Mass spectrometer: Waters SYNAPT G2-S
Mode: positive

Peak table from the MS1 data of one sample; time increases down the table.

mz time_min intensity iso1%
524.3682 12.20 3.4e3 -
321.2410 12.20 3.1e3 -
139.9879 12.20 2.6e3 -
413.1311 12.20 2.3e3 -
213.9701 12.20 2.1e3 -
823.5399 12.20 2.1e3 -
100.9569 12.20 2.0e3 -
141.9833 12.20 1.4e3 -
552.3006 12.20 1.4e3 -
570.2781 12.26 5.6e3 -
289.2146 12.26 5.2e3 -
385.2340 12.26 4.4e3 -
293.2098 12.26 3.5e3 -
280.0957 12.26 1.9e3 -
308.0897 12.26 1.8e3 -
124.9646 12.26 1.4e3 -
409.3096 12.35 7.8e3 -
415.3192 12.35 7.7e3 -
848.5297 12.35 4.2e3 -
769.5514 12.35 2.4e3 -
329.2478 12.35 1.8e3 -
762.5814 12.35 1.3e3 -
703.5680 12.35 1.2e3 -
383.3292 12.41 5.0e3 -
358.1711 12.41 4.5e3 -
584.2904 12.41 4.1e3 -
365.3194 12.41 3.2e3 -
148.5324 12.41 3.0e3 -
340.1607 12.47 2.6e3 -
167.0189 12.47 1.7e3 -
547.3452 12.55 5.3e3 -
283.2046 12.55 4.3e3 -
597.3392 12.61 5.3e3 -
221.1379 12.70 7.1e3 -
787.6020 12.70 5.5e3 -
137.0086 12.70 3.1e3 -
251.0911 12.70 2.5e3 -
197.0448 12.70 1.7e3 -
309.2201 12.76 3.4e3 -
155.0103 12.84 8.3e3 -
